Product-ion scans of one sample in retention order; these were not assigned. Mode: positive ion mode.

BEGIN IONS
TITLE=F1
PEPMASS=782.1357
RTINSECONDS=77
639.886 35
622.028 210
161.108 345
157.081 74
145.079 41
144.080 999
END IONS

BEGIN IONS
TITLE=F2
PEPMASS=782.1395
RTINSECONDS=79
623.031 35
622.028 105
161.106 198
157.084 108
145.083 53
144.080 999
END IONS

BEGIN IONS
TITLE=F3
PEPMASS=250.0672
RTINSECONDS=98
185.087 96
184.087 429
168.063 78
167.061 122
156.010 127
110.061 68
109.045 56
108.044 999
95.060 453
93.050 161
92.049 787
80.049 134
67.042 60
65.038 216
END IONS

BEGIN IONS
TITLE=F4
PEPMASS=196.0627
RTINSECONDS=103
178.049 62
136.039 256
109.050 38
108.044 999
92.049 45
81.052 66
80.049 635
END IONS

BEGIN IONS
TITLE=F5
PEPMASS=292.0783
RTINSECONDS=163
227.102 129
226.096 592
198.022 421
184.086 643
183.079 231
156.011 137
134.059 999
108.044 958
95.060 222
94.052 639
93.033 228
92.050 184
67.042 147
65.037 342
END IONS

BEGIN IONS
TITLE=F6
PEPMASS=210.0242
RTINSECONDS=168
192.013 73
176.988 36
164.017 148
150.015 40
149.024 106
148.021 999
136.021 189
132.996 39
115.008 36
109.008 60
108.043 43
106.994 34
84.959 228
END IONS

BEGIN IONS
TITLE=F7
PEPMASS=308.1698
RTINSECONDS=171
295.095 645
242.094 769
221.109 219
217.050 999
198.022 489
189.054 351
147.124 891
134.060 624
130.096 224
110.047 965
108.046 207
107.049 789
88.075 217
70.064 331
END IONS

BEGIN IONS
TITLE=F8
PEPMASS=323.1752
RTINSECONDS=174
241.040 94
223.026 205
217.048 177
205.019 123
189.054 192
147.123 324
138.064 77
137.059 999
136.073 129
130.099 132
124.075 175
120.082 78
112.087 121
70.065 96
END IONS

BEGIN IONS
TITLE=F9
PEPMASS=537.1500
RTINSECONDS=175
390.093 46
389.092 165
373.081 39
372.080 41
371.078 305
288.046 50
259.050 188
242.039 178
241.039 935
224.030 144
223.027 999
207.017 34
205.017 741
187.005 87
END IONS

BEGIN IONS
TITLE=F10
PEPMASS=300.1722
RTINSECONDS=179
300.172 135
295.095 481
277.086 126
218.052 203
217.049 999
189.055 141
166.091 124
147.124 875
130.098 155
129.113 209
114.102 137
113.070 137
107.049 639
70.065 200
END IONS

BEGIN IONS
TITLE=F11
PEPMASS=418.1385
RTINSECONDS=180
418.133 417
294.117 122
293.115 460
265.119 93
264.111 256
263.129 61
262.116 190
261.118 999
260.120 93
215.139 54
178.086 76
136.075 95
86.096 66
72.080 53
END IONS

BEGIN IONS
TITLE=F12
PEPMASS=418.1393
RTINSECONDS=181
401.176 66
376.167 61
294.121 113
293.115 636
267.281 67
264.114 95
263.132 60
262.117 410
261.116 999
215.136 59
110.069 58
87.055 69
86.094 61
72.079 106
END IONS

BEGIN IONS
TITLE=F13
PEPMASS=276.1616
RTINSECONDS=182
265.082 164
263.065 100
207.083 44
194.943 44
192.937 46
191.087 72
171.050 58
131.129 111
120.080 999
114.103 49
98.060 60
93.067 47
86.098 109
84.959 53
END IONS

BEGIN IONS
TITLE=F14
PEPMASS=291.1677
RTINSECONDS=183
288.126 94
277.084 91
267.104 142
254.093 106
218.053 191
217.050 999
213.113 199
189.058 209
166.092 128
157.108 152
131.128 552
114.102 496
107.049 520
72.079 162
END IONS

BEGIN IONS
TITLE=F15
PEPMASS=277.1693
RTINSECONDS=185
265.086 296
247.074 79
219.079 70
198.107 115
187.038 402
171.045 89
159.046 88
157.108 74
131.128 419
120.078 129
114.103 350
108.052 99
107.048 999
72.081 237
END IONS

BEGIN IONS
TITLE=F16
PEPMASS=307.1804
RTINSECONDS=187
307.181 56
288.123 57
228.120 123
217.050 286
216.066 78
212.105 54
201.056 59
189.055 77
166.090 74
138.063 64
137.059 999
131.128 505
114.104 193
72.081 138
END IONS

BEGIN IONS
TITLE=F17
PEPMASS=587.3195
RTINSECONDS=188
585.359 418
458.236 240
457.738 350
457.234 999
286.178 608
247.108 220
233.167 289
229.158 383
229.116 188
215.139 425
201.122 216
120.080 241
86.095 598
70.065 275
END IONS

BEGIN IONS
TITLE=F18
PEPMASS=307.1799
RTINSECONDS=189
307.177 66
305.164 60
287.115 61
228.119 175
217.050 297
180.103 86
166.090 111
138.062 85
137.059 999
131.129 337
120.078 65
114.101 390
86.097 65
72.081 97
END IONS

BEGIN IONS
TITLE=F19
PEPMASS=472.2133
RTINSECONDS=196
455.251 39
335.124 133
318.118 198
317.113 960
300.106 148
299.102 999
281.091 106
206.117 42
183.115 45
182.082 59
138.092 141
136.075 37
124.075 97
70.065 39
END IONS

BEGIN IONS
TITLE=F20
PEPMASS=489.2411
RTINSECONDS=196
489.234 999
472.219 102
471.218 155
412.171 108
315.122 267
297.114 421
255.102 438
219.067 153
197.131 103
159.090 138
147.125 193
130.096 148
113.070 200
70.065 201
END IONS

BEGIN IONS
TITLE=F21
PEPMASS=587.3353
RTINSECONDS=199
585.320 468
584.321 999
542.322 150
541.315 482
453.212 163
437.177 105
436.180 144
323.092 279
296.101 117
295.096 499
217.049 193
131.128 105
114.103 219
86.095 100
END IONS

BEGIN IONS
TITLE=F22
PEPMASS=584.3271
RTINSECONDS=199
584.319 999
567.300 130
542.314 169
541.313 678
454.215 101
453.215 195
437.182 104
436.189 194
411.188 109
323.092 258
296.097 135
295.098 463
131.129 136
114.102 105
END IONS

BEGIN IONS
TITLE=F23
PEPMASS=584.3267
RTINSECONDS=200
584.319 999
567.287 147
542.315 333
541.312 739
453.212 260
437.174 144
436.187 520
323.091 387
295.097 758
244.090 166
217.049 333
131.129 184
114.102 460
72.081 133
END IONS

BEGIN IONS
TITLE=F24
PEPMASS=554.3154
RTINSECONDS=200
554.310 999
552.290 172
512.306 158
511.301 379
424.211 215
423.204 282
406.173 317
294.081 103
293.081 322
265.084 139
257.135 84
114.104 326
108.051 92
107.049 116
END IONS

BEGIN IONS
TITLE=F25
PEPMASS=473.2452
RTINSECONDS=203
473.239 774
456.215 100
414.193 197
316.128 120
315.123 386
298.115 191
297.112 999
256.106 201
255.102 817
223.075 135
131.129 231
114.102 608
107.049 135
72.081 254
END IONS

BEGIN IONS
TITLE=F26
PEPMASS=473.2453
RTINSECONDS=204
456.214 94
414.189 174
325.107 86
316.128 111
315.123 470
298.116 191
297.111 999
256.105 180
255.103 608
215.140 272
131.128 177
114.103 618
107.047 114
72.081 196
END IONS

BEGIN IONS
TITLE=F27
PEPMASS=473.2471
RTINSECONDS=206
471.224 120
335.123 86
318.115 155
317.114 999
300.105 118
299.102 779
297.115 66
295.097 105
281.093 102
215.141 80
138.092 160
124.076 54
107.049 48
72.080 49
END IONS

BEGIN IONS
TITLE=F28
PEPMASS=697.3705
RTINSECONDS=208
697.360 999
457.294 17
457.251 22
388.089 15
291.163 14
277.121 14
267.116 23
130.069 16
END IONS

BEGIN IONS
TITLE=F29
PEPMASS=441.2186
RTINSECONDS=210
441.212 494
383.171 100
293.081 409
284.099 146
283.097 269
265.086 450
247.075 173
237.089 145
187.038 454
131.129 162
114.102 365
108.053 115
107.049 999
72.081 218
END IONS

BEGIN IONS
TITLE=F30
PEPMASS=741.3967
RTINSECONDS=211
741.388 999
739.193 9
602.745 11
581.548 8
573.237 8
511.207 8
405.132 11
262.125 8
261.126 8
249.161 9
230.118 8
END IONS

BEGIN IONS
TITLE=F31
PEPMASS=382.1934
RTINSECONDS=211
380.188 807
379.680 999
260.126 624
131.089 653
END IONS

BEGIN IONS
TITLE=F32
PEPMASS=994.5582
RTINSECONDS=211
863.466 35
770.386 164
769.379 510
768.380 999
768.268 41
671.335 35
645.009 44
644.013 51
END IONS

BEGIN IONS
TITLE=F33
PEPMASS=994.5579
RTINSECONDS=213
992.453 32
991.489 32
770.390 61
769.379 400
768.379 999
672.313 49
671.326 72
644.022 82
227.172 37
END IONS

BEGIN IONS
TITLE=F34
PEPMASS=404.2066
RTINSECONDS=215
404.203 999
402.243 25
401.697 66
401.200 44
365.832 23
287.154 22
210.027 28
206.117 23
157.017 28
123.042 22
115.961 23
END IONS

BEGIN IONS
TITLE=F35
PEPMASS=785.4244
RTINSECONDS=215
785.415 999
688.201 19
546.116 19
509.231 19
459.212 114
457.262 22
368.162 20
328.136 18
END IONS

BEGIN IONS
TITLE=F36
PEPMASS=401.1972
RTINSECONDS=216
401.196 999
384.178 228
379.180 314
348.092 236
318.143 260
285.100 228
86.097 283
END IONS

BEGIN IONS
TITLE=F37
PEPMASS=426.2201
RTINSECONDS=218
426.215 999
424.156 30
423.705 52
423.203 32
389.191 16
321.102 18
304.174 15
275.131 19
226.097 26
180.104 27
86.097 21
END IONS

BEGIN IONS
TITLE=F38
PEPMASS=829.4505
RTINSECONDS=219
829.440 999
707.036 22
698.061 31
627.344 22
472.286 21
322.155 21
231.056 23
END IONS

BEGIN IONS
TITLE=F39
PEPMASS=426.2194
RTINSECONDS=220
426.214 999
423.712 40
423.196 36
386.686 25
371.139 25
273.114 33
211.059 21
187.085 27
180.100 71
166.090 28
159.093 29
136.076 31
133.086 28
121.064 21
END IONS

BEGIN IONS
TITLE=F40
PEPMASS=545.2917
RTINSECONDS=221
545.284 999
543.286 31
543.194 33
542.775 33
542.273 87
495.227 30
480.744 31
427.219 30
349.707 35
213.165 33
188.082 31
133.084 57
END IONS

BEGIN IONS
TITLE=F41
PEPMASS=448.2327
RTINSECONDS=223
448.229 999
445.722 72
445.222 52
423.169 78
405.154 77
377.164 89
361.165 37
360.153 35
359.152 157
343.156 119
341.142 102
323.130 35
201.125 51
86.096 33
END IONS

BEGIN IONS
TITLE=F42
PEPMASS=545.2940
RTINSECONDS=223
545.287 999
542.770 54
542.265 70
525.132 136
416.180 46
375.121 52
331.171 58
321.153 80
202.089 61
181.055 48
180.098 51
END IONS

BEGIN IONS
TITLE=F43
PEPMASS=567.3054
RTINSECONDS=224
567.299 999
565.289 56
564.787 60
564.287 111
522.117 21
503.162 20
451.969 18
235.097 22
180.099 24
89.060 31
86.097 25
END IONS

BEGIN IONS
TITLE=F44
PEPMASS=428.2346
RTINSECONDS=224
428.231 999
426.711 95
426.216 90
425.719 59
425.226 85
346.256 60
305.181 60
304.101 91
256.072 59
241.075 64
158.964 57
133.086 75
114.058 70
90.976 66
END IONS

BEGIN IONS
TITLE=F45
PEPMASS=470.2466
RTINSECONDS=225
470.240 999
467.738 41
467.230 67
438.165 80
435.217 18
421.152 18
420.154 28
389.207 18
371.004 16
347.028 16
346.112 22
292.134 21
282.909 18
86.094 22
END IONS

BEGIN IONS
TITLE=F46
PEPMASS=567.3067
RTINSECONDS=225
565.289 825
564.792 804
564.295 999
490.984 370
472.509 349
389.247 375
305.158 317
229.156 402
180.106 545
133.086 476
86.096 391
END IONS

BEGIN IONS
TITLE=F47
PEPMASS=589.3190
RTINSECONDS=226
587.812 183
587.297 227
586.805 506
586.304 999
487.052 171
479.140 129
463.262 169
371.229 165
331.170 139
303.175 141
133.087 412
89.057 169
END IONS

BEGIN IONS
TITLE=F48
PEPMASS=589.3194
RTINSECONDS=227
589.311 999
587.810 14
587.303 35
586.802 68
586.306 125
558.022 13
463.182 12
419.948 13
287.147 13
180.099 31
133.084 15
89.060 18
86.099 15
END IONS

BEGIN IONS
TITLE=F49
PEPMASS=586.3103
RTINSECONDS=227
586.303 999
564.289 271
526.564 135
475.021 137
363.092 137
227.171 166
213.123 141
180.103 214
133.087 182
END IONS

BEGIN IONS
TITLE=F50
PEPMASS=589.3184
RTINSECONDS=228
589.311 999
587.312 34
586.805 89
586.306 125
509.757 17
509.071 19
445.904 16
437.233 18
384.174 19
331.177 18
253.200 18
199.150 19
133.084 70
89.060 35
END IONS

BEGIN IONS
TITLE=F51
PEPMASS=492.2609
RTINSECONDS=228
490.737 248
490.254 363
489.749 243
489.242 999
453.127 406
435.109 303
415.126 324
397.105 457
369.216 243
217.103 243
215.140 303
177.112 418
114.062 256
END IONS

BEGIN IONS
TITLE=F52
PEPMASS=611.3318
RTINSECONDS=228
611.324 999
609.819 28
609.325 53
609.234 22
608.815 128
608.321 100
608.123 27
591.097 20
567.086 21
535.555 22
450.728 20
396.128 20
133.087 66
89.059 31
END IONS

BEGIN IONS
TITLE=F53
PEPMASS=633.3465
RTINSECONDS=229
633.341 999
631.374 47
631.331 51
630.836 67
630.332 85
630.205 33
622.032 33
548.276 33
512.892 37
503.259 34
437.240 42
352.175 42
261.130 58
87.042 38
END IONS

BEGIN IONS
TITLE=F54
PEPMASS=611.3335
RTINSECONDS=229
611.325 999
609.823 23
609.322 41
608.817 62
608.316 132
517.241 9
393.216 9
305.156 10
287.152 10
215.143 10
177.114 16
133.085 33
124.078 10
89.058 31
END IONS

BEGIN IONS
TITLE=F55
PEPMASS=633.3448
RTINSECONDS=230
633.338 999
631.822 33
631.324 76
630.833 96
630.334 34
630.285 42
567.128 37
263.137 41
133.086 38
END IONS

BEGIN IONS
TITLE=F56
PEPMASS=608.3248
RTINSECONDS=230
608.320 999
527.225 90
466.809 78
455.183 86
426.728 81
393.221 139
355.231 87
305.161 85
255.181 83
133.085 107
131.069 96
96.054 81
89.058 133
87.044 91
END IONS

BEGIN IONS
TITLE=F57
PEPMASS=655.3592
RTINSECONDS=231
655.353 999
653.331 63
652.844 123
652.349 159
644.363 64
551.691 35
551.302 35
522.229 42
375.747 36
221.139 42
END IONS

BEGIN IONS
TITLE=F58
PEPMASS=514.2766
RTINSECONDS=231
512.259 518
511.771 716
511.259 999
478.264 530
461.249 573
386.125 413
353.243 796
341.955 358
335.245 500
229.156 685
221.927 370
144.076 537
END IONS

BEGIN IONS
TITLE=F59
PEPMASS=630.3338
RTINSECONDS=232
630.330 999
621.327 55
609.746 40
446.365 42
437.234 60
305.160 52
201.126 45
177.106 46
133.084 198
89.058 76
END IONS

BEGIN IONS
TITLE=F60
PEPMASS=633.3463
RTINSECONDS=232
633.338 999
631.835 10
631.329 38
630.833 81
630.327 117
623.843 10
594.638 9
437.238 15
349.175 10
261.130 9
221.138 11
186.085 11
133.086 28
89.059 21
END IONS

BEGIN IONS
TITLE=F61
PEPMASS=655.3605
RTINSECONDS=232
653.856 444
653.337 261
652.840 460
652.342 999
640.694 205
622.022 233
588.027 189
305.159 302
270.182 197
180.102 219
177.108 264
133.088 363
89.059 266
87.044 194
END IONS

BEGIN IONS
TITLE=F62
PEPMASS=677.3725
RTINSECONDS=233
677.365 999
674.859 148
674.354 195
449.208 39
437.240 34
303.961 34
303.173 80
291.165 36
133.085 36
72.078 35
END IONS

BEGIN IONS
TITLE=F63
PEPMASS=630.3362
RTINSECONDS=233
630.332 999
565.182 88
495.120 94
466.088 97
305.160 189
303.178 127
287.146 205
239.147 84
180.101 83
177.112 90
133.084 391
124.078 94
89.061 236
87.042 102
END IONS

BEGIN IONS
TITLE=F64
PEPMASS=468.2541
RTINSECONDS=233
468.249 62
466.086 193
345.174 306
344.173 999
343.165 179
308.048 150
296.047 151
290.038 125
286.166 59
285.159 216
278.040 320
272.031 53
260.028 171
156.074 59
END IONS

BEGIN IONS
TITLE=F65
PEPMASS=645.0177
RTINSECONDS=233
645.017 179
481.270 202
437.235 178
393.211 331
349.185 228
334.074 176
333.063 999
331.171 119
305.157 239
303.169 163
217.110 145
177.109 158
133.086 225
89.060 322
END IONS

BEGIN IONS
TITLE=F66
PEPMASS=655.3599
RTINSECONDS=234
655.352 999
653.844 13
653.348 44
652.844 96
652.344 188
644.349 10
481.262 14
437.233 11
349.186 25
208.100 10
177.113 10
151.098 12
133.087 30
89.059 19
END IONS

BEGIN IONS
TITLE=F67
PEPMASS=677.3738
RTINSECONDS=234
677.364 999
675.851 61
675.362 56
674.857 148
674.378 78
659.364 44
612.906 42
419.192 44
331.171 54
311.085 66
229.152 55
226.956 49
177.109 102
133.083 97
END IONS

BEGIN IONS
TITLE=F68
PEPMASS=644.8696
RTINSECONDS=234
525.309 213
521.251 215
481.263 328
437.237 346
393.198 176
349.192 408
333.060 999
305.154 383
261.131 422
231.113 215
177.113 385
133.085 649
111.043 234
89.059 802
END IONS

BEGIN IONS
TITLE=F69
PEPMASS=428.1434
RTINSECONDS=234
385.050 58
364.199 60
350.024 64
303.128 85
285.109 89
275.127 66
234.080 55
208.071 246
207.065 999
195.066 80
180.102 64
177.053 111
159.044 206
120.081 62
END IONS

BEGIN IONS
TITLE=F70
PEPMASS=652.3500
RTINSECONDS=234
652.341 999
650.283 73
504.344 52
481.255 90
466.086 65
393.210 113
344.233 52
328.204 59
229.154 74
221.145 73
180.100 120
177.114 83
133.085 178
89.059 218
END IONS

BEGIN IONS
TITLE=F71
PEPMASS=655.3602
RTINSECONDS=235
655.354 999
653.855 37
653.340 23
652.846 96
652.346 227
327.201 22
287.146 37
243.123 31
239.150 22
177.109 54
134.088 30
133.085 119
89.060 69
87.045 26
END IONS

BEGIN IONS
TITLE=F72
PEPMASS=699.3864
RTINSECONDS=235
699.376 999
697.860 31
697.383 34
696.873 158
696.368 185
688.850 29
664.343 33
652.992 34
644.012 121
640.979 32
283.179 30
177.114 42
133.085 31
END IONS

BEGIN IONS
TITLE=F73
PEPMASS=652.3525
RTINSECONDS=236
564.503 115
419.226 130
375.200 130
371.218 147
337.112 143
309.188 126
303.167 134
293.152 113
283.180 195
251.150 110
206.118 117
177.112 401
133.087 999
89.058 305
END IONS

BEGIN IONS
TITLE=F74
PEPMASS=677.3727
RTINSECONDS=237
677.364 999
675.362 48
674.858 100
674.358 119
589.538 18
437.231 17
305.158 22
303.176 22
222.137 14
221.134 17
177.111 43
133.088 56
131.069 14
89.060 21
END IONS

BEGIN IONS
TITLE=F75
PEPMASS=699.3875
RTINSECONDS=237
699.378 999
697.366 62
696.874 176
696.370 183
688.400 33
644.009 56
437.238 26
252.128 29
221.135 24
177.113 99
175.095 46
134.088 29
133.086 160
89.058 71
END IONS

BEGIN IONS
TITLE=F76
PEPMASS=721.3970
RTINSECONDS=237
721.391 999
719.373 124
718.882 80
718.378 60
673.725 33
525.295 40
437.238 33
317.206 30
261.127 38
177.108 80
133.088 43
END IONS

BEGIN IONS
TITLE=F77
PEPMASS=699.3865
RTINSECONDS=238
699.377 999
697.855 12
697.372 75
696.867 140
696.369 166
688.375 13
482.262 10
375.205 12
349.183 13
261.133 13
177.113 22
134.091 20
133.085 55
89.059 56
END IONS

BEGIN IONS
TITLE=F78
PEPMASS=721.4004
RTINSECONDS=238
721.390 999
719.380 118
718.931 50
718.878 187
718.379 157
700.362 73
599.259 67
527.248 50
481.279 54
303.169 44
221.137 45
177.110 85
133.084 91
89.059 89
END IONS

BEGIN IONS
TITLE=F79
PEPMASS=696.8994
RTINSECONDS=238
695.294 220
688.394 205
566.912 149
540.104 186
481.272 203
375.196 230
371.229 254
349.180 186
331.171 159
243.121 225
180.102 151
177.111 499
133.085 999
89.058 411
END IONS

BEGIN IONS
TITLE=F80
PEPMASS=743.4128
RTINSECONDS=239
743.404 999
741.429 87
741.365 41
740.896 85
740.400 173
740.283 46
593.220 51
593.180 43
437.244 51
301.153 136
180.102 73
177.113 53
133.083 62
90.980 46
END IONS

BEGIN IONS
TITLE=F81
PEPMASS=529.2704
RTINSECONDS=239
497.999 47
428.709 40
388.191 50
387.175 66
386.168 157
327.154 160
240.103 150
239.101 999
237.114 42
231.114 43
224.078 104
180.105 149
162.131 41
138.089 51
END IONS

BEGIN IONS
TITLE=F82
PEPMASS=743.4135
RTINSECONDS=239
743.403 999
741.393 55
740.898 69
740.403 145
622.025 64
442.197 117
440.174 55
317.121 52
304.173 59
303.172 482
180.099 89
177.112 51
133.084 124
89.060 80
END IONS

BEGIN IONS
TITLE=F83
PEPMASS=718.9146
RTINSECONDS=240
710.398 472
633.879 230
585.330 220
525.303 226
393.214 268
375.201 333
313.120 226
303.171 220
283.177 223
223.155 226
177.113 336
133.086 999
89.060 433
87.043 220
END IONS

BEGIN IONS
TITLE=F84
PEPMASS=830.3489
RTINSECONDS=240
693.247 40
632.636 30
622.044 33
529.187 75
528.179 251
418.209 33
404.107 38
403.093 182
306.178 47
304.175 216
303.171 999
181.104 87
180.102 624
END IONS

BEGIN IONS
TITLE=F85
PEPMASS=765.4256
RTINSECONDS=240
765.418 999
762.919 205
762.415 202
657.337 51
644.008 110
533.244 55
464.182 162
463.252 54
303.169 77
225.117 78
177.111 62
159.093 73
140.066 82
133.087 84
END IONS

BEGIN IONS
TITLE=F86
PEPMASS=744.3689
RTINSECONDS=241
442.198 125
318.115 34
317.112 182
304.173 175
303.170 999
301.157 39
181.104 92
180.102 868
END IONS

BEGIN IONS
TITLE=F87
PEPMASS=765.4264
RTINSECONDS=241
765.416 999
763.885 56
763.743 49
763.421 148
762.911 257
762.417 163
745.361 52
653.682 58
644.005 138
499.247 49
464.189 90
303.170 60
133.085 110
89.060 59
END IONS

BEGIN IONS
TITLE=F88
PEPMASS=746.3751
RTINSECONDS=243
744.406 214
743.905 447
743.404 582
442.198 43
317.113 131
304.174 266
303.171 999
181.107 84
180.102 494
133.087 49
89.058 44
END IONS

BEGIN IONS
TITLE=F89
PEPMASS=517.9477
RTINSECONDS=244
517.940 999
516.268 232
515.933 266
479.990 53
462.256 46
445.683 38
434.232 37
393.213 53
378.237 45
305.161 41
303.170 52
252.125 54
181.020 42
133.086 52
END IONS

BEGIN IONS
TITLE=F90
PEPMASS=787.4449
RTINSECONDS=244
787.433 999
785.435 90
784.920 235
784.411 93
784.303 82
776.459 57
625.972 63
558.310 81
353.214 63
305.163 87
239.150 88
177.111 119
133.084 198
131.070 99
END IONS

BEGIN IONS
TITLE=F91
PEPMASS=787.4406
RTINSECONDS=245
787.431 999
784.927 80
784.423 186
776.434 63
622.032 39
518.302 44
481.271 40
419.232 35
351.210 35
305.163 45
221.139 79
203.105 36
177.112 35
133.087 63
END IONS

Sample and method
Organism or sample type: Homo sapiens
MS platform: maXis
Preparation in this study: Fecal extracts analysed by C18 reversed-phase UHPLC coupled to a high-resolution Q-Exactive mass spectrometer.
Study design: Untargeted metabolomics of human fecal samples from people with inflammatory bowel disease (Crohn's disease, ulcerative colitis) and healthy people, to relate metabolite profiles to disease group and severity. Runs include extraction blanks, no-injection blanks and standard mixes.
This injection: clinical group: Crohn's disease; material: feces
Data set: IBD Severity Part 2 Human Samples
